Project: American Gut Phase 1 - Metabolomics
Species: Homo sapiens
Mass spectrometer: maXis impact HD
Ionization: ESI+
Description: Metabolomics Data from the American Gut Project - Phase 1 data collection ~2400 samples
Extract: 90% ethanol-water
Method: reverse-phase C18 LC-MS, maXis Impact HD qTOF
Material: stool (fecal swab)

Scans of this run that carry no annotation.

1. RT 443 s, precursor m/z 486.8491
85.0982 | 2546
87.0446 | 8725
89.0555 | 3181
93.0677 | 2910
117.0910 | 2910
132.1001 | 3818
133.0853 | 6635
141.1660 | 3364
144.0753 | 2636
158.0965 | 3091
166.0868 | 2727
175.0951 | 2910
177.1182 | 6274
188.1030 | 7636
199.1283 | 3274
210.1126 | 2727
221.0906 | 2546
221.1366 | 2636
232.1395 | 3364
293.2188 | 4362
305.2455 | 2546
309.1638 | 2727
313.2660 | 3908
329.1833 | 2910
370.7245 | 2910
371.2494 | 3091
373.2106 | 3818
373.7094 | 5727
375.2280 | 3364
383.3064 | 2636
383.9870 | 2910
435.3340 | 2727
478.3460 | 9999
481.2605 | 2817
483.3562 | 3635
485.3307 | 3181

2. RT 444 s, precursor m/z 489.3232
83.0856 | 712
85.1023 | 1146
89.0580 | 1528
91.0757 | 521
113.0569 | 555
121.0989 | 503
123.1022 | 451
133.0834 | 1302
144.0578 | 555
146.0921 | 486
166.0916 | 677
169.1944 | 503
177.1110 | 451
188.0994 | 1128
210.1161 | 573
221.1411 | 555
243.1548 | 746
254.1452 | 920
282.7284 | 486
306.1906 | 972
307.7455 | 555
333.1391 | 451
337.2577 | 695
349.9916 | 469
361.2135 | 486
373.2108 | 781
374.2427 | 833
374.6617 | 886
425.3499 | 486
456.4549 | 642
470.3467 | 590
477.8615 | 677
478.3339 | 886
480.8497 | 608
487.3401 | 851
489.3210 | 9999

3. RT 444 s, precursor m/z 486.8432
89.0616 | 9999
96.0872 | 2287
113.1319 | 1634
121.0971 | 1765
130.0539 | 1634
132.1019 | 1634
133.0890 | 1765
144.0746 | 1960
149.1345 | 1634
161.0579 | 1634
161.1081 | 2549
177.1126 | 2744
188.1055 | 1699
199.0872 | 2484
209.1555 | 1830
210.1196 | 2418
217.1794 | 1634
246.1448 | 2287
251.1869 | 2091
253.1282 | 2484
265.1645 | 1830
292.9019 | 2287
315.2401 | 2287
373.2134 | 7123
419.2889 | 2680
421.2561 | 2157
475.8575 | 1830
478.3271 | 5161
478.8411 | 2680
484.2677 | 1699
485.3178 | 2221

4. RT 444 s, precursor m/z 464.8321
83.0855 | 3378
86.0974 | 3514
89.0607 | 8378
115.0784 | 3378
123.1106 | 3514
134.0840 | 3243
137.1302 | 3243
153.0280 | 3920
155.0959 | 7570
166.0910 | 4324
177.1098 | 9999
188.1000 | 3243
203.8813 | 3785
208.0647 | 3649
209.2176 | 3649
221.1422 | 3378
239.1302 | 2974
241.1917 | 8513
252.9255 | 3920
271.7069 | 3649
298.1582 | 6485
307.2961 | 6084
315.7238 | 3110
323.2778 | 4189
328.9975 | 4595
337.2032 | 3785
340.2032 | 5135
343.3154 | 3110
347.3173 | 2974
351.2064 | 8107
351.7012 | 7163
377.3248 | 3785
404.3287 | 3514
427.3493 | 4053
444.3013 | 4460
456.3251 | 3110

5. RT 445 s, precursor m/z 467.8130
81.0307 | 1962
83.0868 | 5089
85.1023 | 4169
87.0456 | 1656
89.0594 | 9999
113.1304 | 2330
117.0892 | 3006
124.0813 | 1656
125.1353 | 2024
127.1457 | 1533
132.0995 | 3066
133.0827 | 3863
144.0746 | 4048
157.1258 | 1656
159.0952 | 1901
163.1450 | 1718
172.0761 | 1656
177.1133 | 2820
188.0689 | 1533
207.1733 | 2883
210.1172 | 2024
215.1402 | 2330
221.1383 | 3127
226.0432 | 1841
239.1491 | 2760
249.1649 | 1718
267.1529 | 1901
319.3109 | 1718
362.2169 | 1718
377.2037 | 1595
409.3555 | 2391
424.3640 | 1533
450.8322 | 1533
453.3410 | 1533
467.8065 | 8403

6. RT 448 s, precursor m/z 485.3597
95.0815 | 442
107.0697 | 611
109.0991 | 1263
133.0821 | 652
144.0780 | 337
189.1103 | 779
194.9955 | 484
202.1094 | 547
203.1207 | 421
209.1503 | 568
219.0816 | 547
264.1497 | 716
328.2257 | 400
359.2112 | 358
393.2309 | 611
408.0561 | 568
421.3194 | 568
427.3577 | 463
428.3597 | 379
431.0366 | 442
443.3107 | 590
454.3050 | 611
459.3708 | 337
466.3569 | 358
470.3777 | 421
482.3958 | 1200
482.8542 | 526
483.3134 | 463
483.4005 | 863
485.3557 | 9999

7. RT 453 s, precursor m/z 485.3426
86.0910 | 546
119.0856 | 402
127.0412 | 302
138.0888 | 259
157.0443 | 417
170.0931 | 474
177.1605 | 417
184.0768 | 431
229.1338 | 302
267.1918 | 302
317.0417 | 359
330.1217 | 345
363.6650 | 359
367.2966 | 359
395.3482 | 431
401.2570 | 445
429.3634 | 230
450.2706 | 230
468.4080 | 259
482.3550 | 445
482.4020 | 244
483.3972 | 977
485.3429 | 9999

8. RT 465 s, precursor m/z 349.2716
137.1235 | 453
187.0561 | 259
207.0135 | 376
226.0664 | 337
239.0385 | 233
277.1316 | 440
289.1761 | 285
292.2432 | 363
293.2020 | 285
347.2011 | 324
349.2691 | 9999

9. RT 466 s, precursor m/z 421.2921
83.0835 | 429
86.0608 | 466
108.9631 | 690
119.0638 | 578
121.1029 | 448
125.0712 | 615
133.0859 | 485
137.0574 | 541
137.9649 | 560
141.1040 | 541
149.1298 | 429
151.0213 | 466
151.0955 | 653
155.1418 | 504
163.0183 | 522
206.0895 | 522
209.0410 | 429
217.1578 | 522
219.1332 | 522
225.0626 | 410
241.0585 | 541
275.1647 | 466
287.2109 | 615
302.1550 | 448
307.2547 | 560
321.1555 | 504
349.1727 | 504
355.1888 | 504
380.1374 | 560
397.2284 | 392
403.3630 | 746
404.3515 | 466
405.3193 | 578
419.0358 | 914
419.3517 | 541
421.2933 | 9999

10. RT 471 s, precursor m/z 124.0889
83.0595 | 564
84.0531 | 515
124.0867 | 9999

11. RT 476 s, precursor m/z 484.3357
81.0728 | 4069
87.0399 | 3274
115.0939 | 1504
115.1101 | 2744
117.0911 | 2832
122.1606 | 2389
151.0425 | 1681
154.0847 | 2389
160.0996 | 3806
161.1374 | 1947
166.1187 | 2478
178.1644 | 1770
180.1869 | 1593
206.1186 | 2212
215.1731 | 2920
218.0446 | 2389
219.1138 | 1770
221.1477 | 1593
229.0437 | 1681
238.1309 | 3274
241.2031 | 2035
265.0652 | 2832
277.2880 | 3452
311.2945 | 9999
333.1882 | 1947
349.1776 | 1858
365.3124 | 2035
367.9947 | 2035
400.3633 | 1947
419.7223 | 3008
422.8224 | 1947
437.3496 | 1770
467.4090 | 2035
481.4320 | 2035
482.3312 | 1504
482.3936 | 4689

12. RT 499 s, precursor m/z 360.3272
77.0031 | 627
81.0689 | 806
85.0973 | 865
103.0396 | 835
109.1075 | 1433
111.0785 | 835
120.0872 | 895
123.0891 | 627
127.1140 | 925
138.0898 | 567
149.1328 | 687
151.0972 | 806
157.9748 | 776
163.1106 | 776
234.8831 | 627
249.0962 | 597
268.2946 | 1313
321.0392 | 1164
333.3335 | 895
358.2151 | 537
358.3654 | 1850
360.3233 | 9999

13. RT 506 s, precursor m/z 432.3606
81.0684 | 1104
98.9787 | 909
123.1239 | 1623
143.1060 | 779
149.0514 | 942
150.0739 | 1104
161.0635 | 1233
163.1176 | 746
164.0816 | 2954
165.0507 | 1136
166.0929 | 876
167.0363 | 682
171.1086 | 812
173.0995 | 1039
181.9784 | 812
189.0892 | 1363
191.1055 | 9999
192.1066 | 844
194.9950 | 1526
197.0109 | 1266
197.9794 | 1266
204.1100 | 1655
218.1310 | 844
221.1544 | 779
226.8982 | 746
229.0028 | 2500
232.9936 | 714
235.1390 | 746
270.9954 | 812
282.1047 | 1071
287.1072 | 1169
329.2390 | 682
340.0367 | 812
414.3554 | 1233
430.2808 | 812
432.3634 | 5229

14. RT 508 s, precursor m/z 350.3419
95.0836 | 5485
97.1001 | 9029
126.1330 | 8065
167.8548 | 9678
182.1492 | 8707
196.0726 | 9999
207.1204 | 5485
245.2271 | 7743
291.2336 | 8065
308.3035 | 6127
348.3304 | 5806

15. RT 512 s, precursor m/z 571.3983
81.0313 | 1391
87.0419 | 1130
99.0362 | 609
99.0809 | 630
101.0946 | 1108
115.1102 | 1478
117.0922 | 1044
145.1032 | 609
155.1467 | 587
173.1500 | 2347
174.1544 | 1174
175.1329 | 1174
184.1147 | 565
185.1354 | 2500
201.1651 | 609
214.1526 | 1305
225.1748 | 1065
234.1779 | 609
249.2034 | 1108
256.1475 | 696
279.9510 | 543
289.2327 | 826
299.2567 | 565
299.7155 | 782
330.2280 | 543
336.3534 | 587
366.2892 | 609
449.3278 | 587
534.4592 | 609
552.0115 | 652
557.4533 | 1543
563.3914 | 804
568.4434 | 956
569.3311 | 1087
569.3998 | 9999
569.5685 | 956

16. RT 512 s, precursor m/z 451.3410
85.0625 | 721
98.9838 | 3479
131.0860 | 627
153.1281 | 752
180.0797 | 784
184.1837 | 972
188.1576 | 1128
190.1634 | 846
196.1371 | 1505
251.2447 | 659
273.1771 | 1003
289.2825 | 627
380.2227 | 627
395.1595 | 690
413.3259 | 533
414.3841 | 627
420.4154 | 784
432.2637 | 596
436.4062 | 815
448.4070 | 690
451.3349 | 9999

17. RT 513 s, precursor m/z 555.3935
79.0528 | 444
86.0596 | 852
87.0534 | 555
99.0767 | 482
117.0918 | 648
131.0940 | 537
133.1011 | 593
175.1322 | 852
175.1557 | 482
189.1430 | 778
193.0835 | 500
201.1673 | 611
214.0771 | 518
219.1714 | 574
233.1758 | 908
233.2150 | 518
249.1311 | 463
251.2879 | 463
255.2060 | 741
257.2023 | 482
262.2576 | 611
273.2122 | 482
275.1974 | 463
279.2014 | 555
308.1797 | 611
349.1843 | 463
355.0621 | 1055
361.2850 | 593
381.3252 | 778
418.1034 | 537
465.3614 | 593
498.4261 | 518
540.5513 | 482
553.2500 | 611
553.3398 | 1166
555.3857 | 9999

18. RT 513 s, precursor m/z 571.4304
81.0329 | 2690
101.1019 | 897
101.1104 | 1207
107.0745 | 1345
111.0816 | 965
115.1001 | 965
115.1169 | 1999
117.0886 | 2895
131.0728 | 1379
131.9571 | 1345
133.0874 | 1345
145.1002 | 1276
156.9551 | 965
159.1221 | 1207
159.1924 | 965
165.0913 | 1276
167.9554 | 897
169.0974 | 1000
173.1496 | 4240
175.1376 | 1586
182.1034 | 1241
188.1514 | 1000
214.1561 | 1207
255.2060 | 1103
261.1665 | 1172
278.2178 | 1034
283.2368 | 1379
311.1858 | 897
371.9730 | 897
431.3770 | 1207
508.0415 | 1103
557.4555 | 2207
568.4182 | 2619
569.3022 | 1413
569.4067 | 9999
571.4351 | 1483

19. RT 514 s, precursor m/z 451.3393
83.0879 | 973
98.9854 | 1741
111.0794 | 1150
139.1503 | 737
164.0760 | 561
179.0719 | 531
183.1733 | 649
185.1927 | 649
195.1264 | 767
196.0719 | 796
197.1337 | 737
198.1822 | 649
211.0872 | 501
220.1134 | 708
221.1180 | 649
228.0156 | 649
240.1541 | 679
240.2033 | 590
243.2133 | 531
273.2610 | 590
281.2963 | 856
302.8274 | 501
310.2951 | 531
335.2570 | 885
359.2083 | 501
389.3260 | 501
429.4059 | 561
431.3525 | 619
434.2671 | 1121
449.3073 | 619
451.3416 | 9999

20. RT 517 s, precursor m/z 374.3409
81.0704 | 467
85.1012 | 631
107.0465 | 608
109.0593 | 677
138.0916 | 1191
145.0995 | 397
147.1141 | 514
154.1214 | 444
268.0203 | 397
295.1741 | 397
311.2840 | 420
326.9129 | 795
355.2636 | 514
356.2675 | 374
357.2804 | 397
359.3141 | 491
371.2087 | 631
374.3441 | 9999

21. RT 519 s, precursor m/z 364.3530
83.0842 | 704
87.0383 | 829
119.0855 | 503
149.0221 | 1482
149.1021 | 553
161.1337 | 704
185.0985 | 754
186.1817 | 503
196.1282 | 477
238.1580 | 528
252.2346 | 854
253.1866 | 427
277.2969 | 628
308.2635 | 628
316.2706 | 653
318.2202 | 452
362.3491 | 628
364.3568 | 9999

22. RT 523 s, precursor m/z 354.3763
159.0818 | 417
181.1768 | 417
249.1873 | 532
282.0552 | 509
284.2966 | 2245
290.8821 | 602
310.3414 | 486
310.8895 | 671
337.2475 | 555
352.2643 | 509
354.3722 | 9999

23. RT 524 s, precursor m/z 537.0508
79.0644 | 1156
87.0432 | 1000
108.0861 | 2125
117.0855 | 719
118.0934 | 875
133.0827 | 969
146.0878 | 1000
175.1334 | 812
177.1612 | 750
186.1224 | 781
204.1606 | 937
206.9853 | 843
226.0451 | 969
232.1639 | 906
233.1698 | 843
244.1675 | 843
251.0481 | 750
252.8533 | 719
279.2343 | 750
281.2913 | 1094
282.2776 | 9999
283.0413 | 719
283.2779 | 1000
285.0060 | 1374
293.1930 | 1031
299.0524 | 2876
299.2608 | 781
299.3066 | 2500
311.2974 | 937
361.1535 | 1125
389.7708 | 843
407.2990 | 1000
415.2992 | 937
419.2302 | 750
521.5022 | 1000
534.4637 | 1282

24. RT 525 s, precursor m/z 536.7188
81.0304 | 2531
115.0731 | 1282
117.0741 | 1122
117.0894 | 1218
135.0386 | 897
142.0274 | 801
142.0555 | 1186
161.0964 | 1025
161.1199 | 769
163.1447 | 769
175.0143 | 865
175.1327 | 3654
186.1205 | 833
204.1441 | 1025
215.1509 | 1315
216.1503 | 897
233.1727 | 1443
250.9665 | 865
251.0422 | 1058
256.2556 | 929
269.1782 | 1089
281.2656 | 1218
281.2939 | 1891
282.2773 | 9999
283.2755 | 1410
286.0220 | 929
292.2156 | 1025
299.3070 | 1122
311.2890 | 1603
331.7380 | 1058
389.1975 | 801
403.3425 | 801
418.2232 | 833
447.3606 | 897
477.1428 | 1089
515.4303 | 1282

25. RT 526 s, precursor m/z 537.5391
81.0315 | 831
87.0429 | 1261
97.0611 | 802
97.1045 | 1318
99.0777 | 859
148.9253 | 602
166.1307 | 716
175.1323 | 1748
184.1082 | 859
204.1514 | 802
232.1559 | 1060
234.1746 | 917
239.1566 | 602
256.2668 | 917
264.2623 | 602
268.9777 | 688
272.1810 | 659
281.2884 | 1977
282.2798 | 9999
283.2816 | 3037
284.3268 | 945
284.8051 | 659
285.0083 | 2092
300.3089 | 1518
307.1091 | 888
362.0234 | 1490
364.1651 | 630
371.0930 | 1175
376.1740 | 1060
391.1740 | 745
411.2995 | 745
497.2635 | 630
509.3759 | 630
523.4944 | 659
535.3365 | 602
537.5359 | 5156

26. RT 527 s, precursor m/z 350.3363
151.1126 | 467
154.1001 | 449
171.1343 | 467
227.1734 | 355
259.1165 | 486
350.3395 | 9999

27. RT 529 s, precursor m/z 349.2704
98.0594 | 1124
101.0610 | 884
115.0765 | 643
134.9765 | 723
248.9960 | 1566
293.1427 | 1164
322.3447 | 1044
333.1382 | 1205
344.1634 | 1326
345.9697 | 723
347.3295 | 843
349.2697 | 9999

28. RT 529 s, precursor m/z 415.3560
95.0899 | 947
97.0992 | 807
108.0879 | 668
116.0511 | 891
118.0658 | 724
135.0777 | 1114
143.0409 | 975
145.0899 | 1114
151.0756 | 9608
152.0765 | 3593
159.1186 | 1031
162.0667 | 752
165.0898 | 835
166.0912 | 1197
177.0925 | 3481
191.1021 | 2145
203.1458 | 780
205.1202 | 3593
206.1245 | 975
211.1449 | 724
220.1414 | 641
221.1524 | 668
230.1633 | 641
231.1652 | 1031
259.2462 | 752
292.3011 | 668
297.3386 | 641
300.9214 | 807
303.2358 | 780
321.2626 | 752
330.2874 | 780
387.3262 | 835
413.1275 | 696
413.3263 | 780
413.3811 | 1337
415.3592 | 9999

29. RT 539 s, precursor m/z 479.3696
84.0355 | 435
87.0460 | 644
95.0849 | 575
98.9841 | 9999
123.1146 | 401
123.9453 | 435
143.0107 | 453
174.1868 | 523
198.1800 | 2527
199.1842 | 784
203.1293 | 871
207.1377 | 540
209.1132 | 383
213.0924 | 488
216.2002 | 488
222.0297 | 366
224.2417 | 488
229.1529 | 314
237.2446 | 348
253.0445 | 331
265.2377 | 383
267.1343 | 610
267.1680 | 1830
279.2033 | 540
282.2803 | 331
311.0072 | 435
317.2484 | 453
417.3437 | 610
421.2219 | 453
436.3560 | 679
439.3170 | 435
465.3803 | 540
466.4547 | 575
477.2782 | 418
477.3567 | 401
479.3734 | 7719

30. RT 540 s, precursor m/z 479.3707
87.0426 | 771
98.9838 | 9999
121.1038 | 507
165.0544 | 441
175.1084 | 617
198.1863 | 6078
199.1901 | 573
217.0395 | 485
225.1547 | 441
226.2156 | 595
236.2365 | 771
253.0022 | 617
254.2490 | 418
265.1395 | 374
267.1735 | 1739
268.1708 | 396
270.2723 | 374
284.2690 | 418
297.2005 | 396
299.1068 | 441
305.0699 | 639
311.2162 | 418
343.3272 | 507
345.2047 | 529
353.3385 | 639
383.3385 | 550
389.2534 | 463
435.3585 | 705
436.3563 | 396
475.4143 | 507
477.3028 | 485
477.3368 | 507
477.3927 | 859

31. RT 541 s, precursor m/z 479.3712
86.0563 | 636
87.0479 | 904
98.9831 | 9999
100.9859 | 807
116.9929 | 513
133.0987 | 734
179.1422 | 513
197.1235 | 611
198.1803 | 1149
199.1027 | 611
199.1816 | 1100
203.1233 | 904
216.1936 | 538
220.1320 | 782
235.2024 | 611
236.2316 | 440
239.2099 | 513
251.0470 | 416
253.0391 | 904
257.2084 | 1222
261.2208 | 611
267.1712 | 2959
269.1802 | 611
285.1807 | 440
311.2520 | 489
327.3200 | 807
432.2706 | 489
435.3589 | 1589
436.3675 | 1711
441.8036 | 513
463.3765 | 587
463.4299 | 685
477.1502 | 587
477.2836 | 636
477.3855 | 636
479.3705 | 3764

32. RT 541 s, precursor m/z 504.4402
109.0989 | 496
121.0626 | 612
123.1122 | 904
137.0592 | 8949
138.0656 | 671
154.0851 | 5483
155.0867 | 612
164.0831 | 816
168.0784 | 583
176.1363 | 729
260.2494 | 787
262.2607 | 758
264.2717 | 816
266.1765 | 875
280.2607 | 787
325.2266 | 1399
343.1746 | 554
356.2384 | 583
357.2542 | 904
362.7521 | 1283
402.9590 | 1020
411.2619 | 816
439.2961 | 496
457.2880 | 3091
458.2697 | 554
458.3015 | 641
490.4638 | 467
501.3434 | 1195
502.3474 | 525
502.3844 | 641
502.4094 | 758
504.4437 | 9999

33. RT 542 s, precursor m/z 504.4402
82.0761 | 1094
86.0961 | 937
108.0889 | 1719
119.0471 | 1874
137.0600 | 9999
138.0609 | 898
149.1339 | 860
154.0876 | 4181
163.0706 | 781
175.1117 | 1289
179.1846 | 1016
181.0814 | 860
191.0975 | 1054
194.1273 | 937
199.1468 | 781
219.2201 | 977
221.1810 | 1172
223.1661 | 977
263.2534 | 860
264.2454 | 1016
300.0773 | 1133
323.2602 | 820
341.1989 | 898
341.3141 | 1094
351.3521 | 860
357.2013 | 742
381.2770 | 860
399.2302 | 860
439.3265 | 820
457.2713 | 2109
462.7211 | 1523
490.3616 | 937
490.4682 | 860
501.3387 | 3046
501.8153 | 1133
502.5605 | 977

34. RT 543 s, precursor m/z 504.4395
83.0828 | 1162
107.0461 | 1023
119.0457 | 4139
124.0817 | 1534
137.0621 | 9999
154.0855 | 8231
155.0166 | 1628
155.0905 | 1209
175.1402 | 1442
193.0893 | 1162
203.0679 | 1209
206.0840 | 1116
250.1325 | 976
262.2702 | 837
313.1610 | 930
328.9582 | 1162
355.2939 | 1070
368.3932 | 1209
444.2436 | 883
445.3124 | 930
457.2646 | 1348
461.0571 | 976
462.6769 | 976
464.1608 | 1070
485.3357 | 976
501.3816 | 1070
504.4351 | 8418

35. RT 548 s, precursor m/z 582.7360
81.0294 | 2558
88.0455 | 4592
107.0869 | 2035
117.0895 | 2966
133.0811 | 2209
139.1462 | 4128
155.0738 | 2093
157.1010 | 1919
167.1046 | 2325
177.1169 | 3603
197.1499 | 2035
206.1497 | 2907
243.2143 | 1919
243.9372 | 2673
244.1693 | 7675
244.9677 | 1919
247.8262 | 1976
248.1725 | 2849
267.1738 | 2151
282.2766 | 1976
288.9297 | 2151
299.2608 | 2673
310.3139 | 4069
325.3070 | 1919
344.2943 | 1976
359.2146 | 2558
389.2428 | 2035
475.9912 | 2441
535.5189 | 2673
544.4856 | 2209
558.0153 | 9999
562.4814 | 2267
579.4049 | 3488
579.5385 | 3198
580.4286 | 3779
580.5365 | 3313

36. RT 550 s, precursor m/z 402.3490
85.0969 | 81
90.9331 | 117
121.0646 | 129
122.0615 | 105
122.8962 | 89
123.0394 | 113
124.0542 | 81
131.0842 | 93
136.0534 | 267
136.9035 | 125
137.0589 | 1926
138.0646 | 1119
139.0705 | 97
149.0623 | 137
149.0936 | 101
150.0669 | 646
151.0698 | 149
152.0853 | 198
152.1557 | 105
162.0470 | 89
162.0689 | 109
163.0615 | 137
168.0496 | 153
174.1558 | 109
177.0929 | 2084
178.0979 | 121
179.0964 | 121
191.1086 | 101
193.1201 | 89
195.1178 | 81
303.1126 | 109
313.7140 | 141
398.8112 | 145
400.2503 | 170
400.3096 | 384
402.3499 | 9999

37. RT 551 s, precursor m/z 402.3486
84.0884 | 61
85.0993 | 82
108.0590 | 68
110.0719 | 75
115.0550 | 131
121.0638 | 159
123.0523 | 119
124.0520 | 161
125.1343 | 61
131.0660 | 56
134.0871 | 70
136.0517 | 327
137.0589 | 1946
138.0643 | 1135
139.0690 | 108
149.0728 | 75
149.0960 | 112
150.0641 | 232
151.0723 | 154
163.0758 | 232
175.0712 | 61
176.0830 | 61
177.0905 | 1810
178.0920 | 297
191.1068 | 281
192.1124 | 119
206.1296 | 140
243.0938 | 68
299.1717 | 58
324.3453 | 79
339.7888 | 58
387.3224 | 68
400.2227 | 105
400.3177 | 73
400.3661 | 103
402.3485 | 9999

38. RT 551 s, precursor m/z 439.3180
98.9837 | 9999
100.0758 | 505
100.9880 | 1205
127.1100 | 293
149.1386 | 489
163.0524 | 391
173.0193 | 2427
177.1136 | 342
184.1683 | 358
202.1840 | 309
203.1321 | 554
219.1141 | 326
230.2105 | 424
239.1453 | 277
261.1753 | 521
268.1867 | 537
285.2751 | 277
325.0981 | 391
325.1696 | 424
388.7470 | 374
421.3499 | 407
436.3591 | 407
437.1925 | 424
437.2346 | 945
439.3181 | 4738

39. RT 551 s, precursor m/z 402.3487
83.0838 | 118
94.0969 | 91
97.1004 | 70
107.0466 | 75
111.1145 | 142
116.0569 | 75
121.0632 | 91
123.1165 | 67
124.0555 | 99
125.1270 | 124
127.1491 | 73
135.0807 | 67
136.0518 | 938
137.0605 | 2180
138.0659 | 957
139.0706 | 107
149.0636 | 91
150.0680 | 333
159.0770 | 193
162.0758 | 62
163.0721 | 151
164.0801 | 142
176.0784 | 97
177.0915 | 1800
178.0848 | 126
191.1049 | 403
192.1129 | 89
208.1360 | 75
219.1883 | 67
262.1916 | 89
300.1629 | 65
382.2824 | 70
384.3270 | 81
397.0796 | 67
400.3092 | 193
402.3485 | 9999

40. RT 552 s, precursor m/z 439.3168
87.0434 | 347
95.0877 | 280
98.9838 | 9999
100.9876 | 918
116.9935 | 795
123.1133 | 280
163.1498 | 313
167.1031 | 280
173.0203 | 2138
174.0207 | 269
174.1841 | 291
184.1722 | 773
200.0865 | 235
202.0995 | 202
202.1743 | 291
233.2199 | 358
245.0522 | 246
268.1694 | 213
313.1978 | 269
338.2806 | 302
379.1978 | 470
397.3428 | 269
421.2976 | 235
421.3539 | 638
422.3119 | 246
437.2334 | 907
437.3812 | 202
439.3174 | 2856
